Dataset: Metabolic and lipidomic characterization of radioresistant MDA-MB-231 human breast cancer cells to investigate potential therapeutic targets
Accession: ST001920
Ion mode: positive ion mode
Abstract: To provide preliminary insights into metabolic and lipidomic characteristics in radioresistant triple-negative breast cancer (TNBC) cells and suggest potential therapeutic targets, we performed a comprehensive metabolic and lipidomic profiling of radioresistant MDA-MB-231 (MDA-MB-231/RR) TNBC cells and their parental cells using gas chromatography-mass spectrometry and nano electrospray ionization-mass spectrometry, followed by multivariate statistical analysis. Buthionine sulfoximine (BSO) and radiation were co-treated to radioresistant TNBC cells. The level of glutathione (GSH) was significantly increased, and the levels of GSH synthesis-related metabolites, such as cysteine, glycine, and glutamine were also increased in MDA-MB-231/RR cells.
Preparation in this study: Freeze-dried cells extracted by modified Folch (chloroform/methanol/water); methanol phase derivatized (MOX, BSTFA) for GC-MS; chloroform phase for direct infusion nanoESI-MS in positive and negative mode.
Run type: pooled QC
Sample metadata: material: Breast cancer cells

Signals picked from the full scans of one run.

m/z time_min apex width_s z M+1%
625.1 1.31 2.4e4 10 - -
809.4 1.31 2.3e4 8 - -
564.5 1.31 2.0e4 4 - -
680.1 1.31 1.9e4 5 - -
1054.6 1.31 1.9e4 1 - -
601.0 1.31 1.9e4 2 1 61
632.5 1.31 1.8e4 5 - -
1010.2 1.31 3.6e4 1 - -
768.6 1.31 2.3e4 2 1 62
897.1 1.31 2.1e4 5 - -
809.5 1.31 2.0e4 7 - -
631.1 1.31 1.9e4 6 - -
610.8 1.32 3.6e4 1 - -
593.2 1.32 2.5e4 4 - -
1014.7 1.32 2.3e4 4 - -
1008.9 1.32 2.2e4 3 - -
687.2 1.32 2.2e4 9 - -
612.6 1.32 2.2e4 7 - -
831.3 1.32 2.0e4 9 - -
1041.7 1.32 1.9e4 3 1 63
628.0 1.32 1.8e4 4 - -
1034.8 1.32 1.7e4 3 - -
522.3 1.32 2.5e4 3 1 55
562.6 1.32 2.0e4 1 - -
719.9 1.32 1.9e4 0 - -
640.9 1.32 1.9e4 8 - -
1041.3 1.32 1.9e4 2 - -
537.2 1.32 1.9e4 13 - -
792.4 1.32 2.5e4 6 1 51
575.6 1.32 2.1e4 5 - -
647.5 1.32 1.8e4 2 - -
684.1 1.32 2.7e4 4 - -
733.2 1.32 2.4e4 3 - -
797.6 1.32 2.1e4 21 - -
814.8 1.33 2.5e4 1 - -
624.9 1.33 2.2e4 7 - -
590.8 1.33 2.5e4 6 - -
687.1 1.33 2.4e4 5 - -
783.6 1.33 2.3e4 7 - -
772.9 1.33 2.2e4 17 - -
1038.1 1.33 2.0e4 3 - -
606.6 1.33 2.0e4 1 - -
578.8 1.33 3.5e4 3 - -
592.8 1.33 3.2e4 9 - -
812.6 1.33 2.2e4 6 - -
532.1 1.33 3.2e4 8 - -
508.7 1.33 2.8e4 4 - -
822.3 1.33 2.5e4 4 - -
593.9 1.33 2.3e4 7 - -
826.5 1.33 2.3e4 3 - -
1034.5 1.33 2.0e4 1 - -
705.6 1.33 1.9e4 2 - -
600.4 1.33 1.8e4 2 - -
837.0 1.33 1.8e4 2 - -
831.2 1.33 1.8e4 2 - -
733.5 1.33 3.5e4 9 1 75
762.7 1.33 2.9e4 7 - -
895.8 1.33 2.7e4 6 - -
1168.4 1.33 2.2e4 5 - -
671.5 1.33 1.8e4 4 1 64
746.6 1.34 3.6e4 5 - -
833.0 1.34 3.1e4 5 1 70
824.8 1.34 2.4e4 5 - -
616.6 1.34 1.9e4 15 - -
896.1 1.34 2.7e4 4 - -
575.9 1.34 2.4e4 6 - -
579.6 1.34 2.4e4 2 - -
798.2 1.34 2.2e4 6 - -
704.4 1.34 2.1e4 8 - -
776.4 1.34 1.9e4 2 - -
671.2 1.34 1.8e4 2 - -
642.9 1.34 1.8e4 7 - -
576.4 1.34 3.2e4 8 - -
822.9 1.34 2.6e4 8 - -
782.6 1.34 2.5e4 2 - -
612.1 1.34 2.4e4 1 - -
1071.2 1.34 2.3e4 4 - -
777.4 1.34 1.8e4 4 - -
521.6 1.34 1.7e4 8 - -
532.1 1.34 3.1e4 13 - -
808.6 1.34 2.9e4 3 - -
1014.3 1.34 2.8e4 8 - -
792.0 1.34 2.3e4 3 - -
614.7 1.34 2.3e4 1 - -
1035.2 1.34 2.0e4 3 - -
985.6 1.34 1.8e4 1 - -
805.1 1.35 3.5e4 6 - -
815.0 1.35 2.7e4 8 - -
1069.8 1.35 1.9e4 3 1 68
720.2 1.35 3.6e4 2 - -
778.5 1.35 2.1e4 5 - -
617.0 1.35 2.0e4 4 - -
813.9 1.35 2.0e4 1 - -
744.4 1.35 1.8e4 2 - -
1027.2 1.35 1.7e4 2 - -
777.0 1.35 1.7e4 6 - -
532.5 1.35 2.0e4 1 - -
806.6 1.35 1.9e4 1 - -
1043.8 1.35 1.8e4 2 - -
985.4 1.35 2.6e4 1 - -
